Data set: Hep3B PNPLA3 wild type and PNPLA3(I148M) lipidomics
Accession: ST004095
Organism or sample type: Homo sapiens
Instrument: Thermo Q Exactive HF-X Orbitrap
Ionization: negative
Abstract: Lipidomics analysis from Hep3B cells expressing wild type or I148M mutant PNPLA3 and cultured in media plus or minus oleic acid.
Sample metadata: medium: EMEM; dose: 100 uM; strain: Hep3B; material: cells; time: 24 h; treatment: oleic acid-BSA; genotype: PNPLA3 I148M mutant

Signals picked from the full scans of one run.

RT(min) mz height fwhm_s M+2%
10.25 782.535 4.9e4 11 -
10.25 825.503 4.8e4 7 -
10.25 954.502 3.6e4 5 -
10.26 804.479 2.8e5 7 -
10.26 964.537 6.4e4 7 -
10.26 454.435 4.7e4 14 -
10.26 831.648 4.3e4 4 -
10.28 797.533 1.2e5 4 -
10.28 285.207 5.8e4 21 -
10.29 907.619 2.1e5 9 -
10.29 872.467 1.0e5 6 -
10.29 1054.520 5.4e4 9 -
10.29 980.517 5.4e4 10 -
10.31 790.541 1.6e5 15 -
10.31 214.422 1.2e5 5 -
10.31 644.466 7.4e4 8 -
10.31 430.069 4.9e4 4 -
10.32 892.466 1.2e5 10 -
10.32 674.477 7.3e4 10 -
10.34 720.590 2.5e5 14 35
10.34 966.470 1.1e5 7 -
10.35 815.508 1.1e5 11 -
10.35 762.127 8.0e4 4 -
10.35 462.323 4.1e4 7 -
10.37 214.134 1.6e5 120 -
10.37 1526.020 1.1e5 5 -
10.37 960.453 1.0e5 4 -
10.37 684.503 8.1e4 9 -
10.37 876.495 7.4e4 7 -
10.38 898.482 2.5e5 8 -
10.38 244.985 1.4e5 123 -
10.38 686.477 1.0e5 9 -
10.38 239.092 8.4e4 6 -
10.38 702.507 7.3e4 16 -
10.40 694.482 2.4e5 9 -
10.40 815.651 2.0e5 13 -
10.40 1538.052 9.3e4 4 -
10.40 730.657 8.4e4 9 -
10.40 236.105 7.7e4 19 -
10.40 242.176 4.2e4 27 -
10.41 800.608 3.0e5 16 -
10.41 735.580 1.5e5 23 -
10.41 544.450 9.8e4 6 -
10.41 1019.508 7.5e4 4 -
10.41 482.335 7.4e4 12 -
10.41 226.965 6.7e4 12 -
10.41 227.092 5.9e4 13 -
10.43 727.600 1.5e5 24 -
10.43 1459.153 1.3e5 7 -
10.43 824.626 1.2e5 8 -
10.43 508.473 1.2e5 8 -
10.43 571.469 1.2e5 7 -
10.43 708.519 8.7e4 13 -
10.44 951.522 2.1e5 7 -
10.44 877.579 1.1e5 12 -
10.44 681.615 7.0e4 12 -
10.44 236.930 6.1e4 10 -
10.46 724.493 3.5e5 6 -
10.46 701.615 5.9e4 5 -
10.47 713.496 1.8e5 7 -
10.47 894.546 8.8e4 14 -
10.47 856.531 7.1e4 5 -
10.49 953.537 3.1e5 6 -
10.49 795.588 2.1e5 17 -
10.49 823.623 1.8e5 10 -
10.49 228.905 1.4e5 7 -
10.49 977.495 1.4e5 9 -
10.49 904.495 1.1e5 8 -
10.49 1660.089 1.0e5 4 -
10.49 715.613 8.8e4 21 -
10.49 280.983 5.8e4 61 -
10.50 839.614 1.4e5 8 -
10.50 823.540 7.3e4 6 -
10.51 909.508 3.5e5 9 -
10.51 849.567 3.2e5 6 -
10.51 859.587 2.9e5 14 -
10.51 1458.149 1.1e5 7 -
10.53 1548.074 2.9e5 4 54
10.53 811.583 2.7e5 14 -
10.53 903.491 2.3e5 12 -
10.53 773.138 2.0e5 6 -
10.53 699.617 1.3e5 10 -
10.53 702.587 1.2e5 18 -
10.53 481.463 1.1e5 12 -
10.53 794.556 1.1e5 9 -
10.55 746.499 3.2e5 13 -
10.55 795.635 2.0e5 65 -
10.55 887.514 9.8e4 6 -
10.55 971.479 9.4e4 9 -
10.55 221.154 6.1e4 21 -
10.56 767.302 2.0e5 7 -
10.56 779.843 1.9e5 7 -
10.56 1544.084 1.7e5 4 -
10.56 483.442 1.1e5 20 -
10.57 785.517 3.2e5 11 -
10.57 397.368 1.2e5 75 -
10.59 293.176 3.3e5 47 -
10.59 747.713 1.8e5 8 -
10.59 1574.091 1.5e5 6 -
10.59 812.586 1.0e5 16 -
10.60 737.537 2.7e5 17 -
10.60 742.634 2.1e5 11 -
10.60 688.581 1.5e5 6 -
10.60 485.000 9.2e4 43 -
10.62 747.925 2.9e5 9 -
10.62 861.545 1.8e5 19 -
10.62 862.548 1.7e5 11 -
10.62 688.495 1.5e5 9 -
10.62 820.571 1.1e5 11 -
10.63 214.425 3.3e5 21 -
10.63 747.963 1.9e5 7 -
10.63 1586.103 1.8e5 10 79
10.63 898.553 1.7e5 8 -
10.63 700.492 1.6e5 12 -
10.65 764.556 2.3e5 9 -
10.65 1802.416 1.3e5 4 -
10.66 772.514 3.1e5 9 -
10.66 831.528 2.0e5 8 -
10.68 834.528 1.3e5 10 -
10.69 534.489 2.4e5 10 -
10.69 945.511 1.5e5 13 -
10.69 244.985 1.2e5 27 -
10.72 770.575 1.4e5 4 -
10.72 829.594 5.1e4 4 -
10.74 918.548 2.0e5 13 -
10.74 843.593 1.8e5 8 -
10.74 795.588 1.7e5 8 -
10.74 210.884 9.5e4 12 -
10.75 815.649 3.5e5 10 -
10.75 473.283 3.5e5 15 -
10.75 297.162 1.4e5 9 -
10.75 771.519 1.4e5 12 -
10.75 823.623 6.8e4 4 -
10.77 831.647 1.7e5 11 -
10.77 721.586 1.5e5 10 -
10.77 849.566 1.4e5 4 -
10.77 977.767 1.2e5 7 -
10.77 1553.125 1.1e5 11 -
10.77 982.563 9.6e4 6 -
10.77 421.226 8.7e4 7 -
10.77 256.955 6.5e4 6 -
10.77 743.632 6.4e4 9 -
10.77 549.358 6.0e4 5 -
10.77 299.259 5.2e4 7 -
10.78 796.515 3.5e5 7 -
10.78 479.351 2.2e5 8 -
10.78 1070.684 1.9e5 8 -
10.78 743.595 1.7e5 10 -
10.78 439.416 1.6e5 36 -
10.78 504.354 1.5e5 5 -
10.78 433.330 1.2e5 5 -
10.78 873.551 9.9e4 7 -
10.78 250.964 9.4e4 9 -
10.78 1453.096 9.0e4 9 -
10.78 519.347 8.6e4 6 -
10.78 847.538 8.3e4 5 -
10.78 530.354 8.3e4 4 -
10.78 478.355 8.1e4 7 -
10.78 1485.203 7.7e4 8 -
10.78 248.889 6.6e4 6 -
10.78 737.501 5.4e4 6 -
10.78 229.108 4.5e4 9 -
10.80 562.229 3.0e5 7 -
10.80 557.229 2.8e5 7 67
10.80 735.582 2.2e5 10 -
10.80 483.442 1.8e5 10 -
10.80 232.986 1.6e5 8 -
10.80 747.524 1.5e5 4 -
10.80 242.943 1.5e5 11 -
10.80 914.576 1.4e5 7 -
10.80 297.153 1.3e5 11 -
10.80 315.254 1.2e5 8 -
10.80 823.546 1.1e5 10 -
10.80 265.148 1.1e5 4 -
10.80 486.277 1.0e5 6 -
10.80 329.233 9.6e4 11 -
10.80 230.956 8.2e4 6 -
10.80 313.238 8.0e4 10 -
10.80 511.473 7.4e4 8 -
10.80 204.970 6.3e4 6 -
10.80 469.426 5.8e4 8 -
10.80 310.931 5.2e4 4 -
10.81 722.617 3.0e5 13 -
10.81 473.344 2.9e5 6 -
10.81 511.326 2.1e5 5 -
10.81 453.431 1.4e5 8 -
10.81 501.268 1.3e5 4 -
10.81 517.262 1.0e5 3 -
10.81 472.348 9.8e4 5 -
10.81 1025.253 9.4e4 11 -
10.81 579.314 9.0e4 6 -
10.81 316.948 8.3e4 9 -
10.81 728.603 7.9e4 12 -
10.81 249.033 7.1e4 8 -
10.81 722.586 7.0e4 8 -
10.81 720.498 6.9e4 6 -
10.81 730.581 6.6e4 8 -
10.81 285.207 6.5e4 10 -
10.81 920.556 4.6e4 6 -
10.83 560.228 3.4e5 7 -
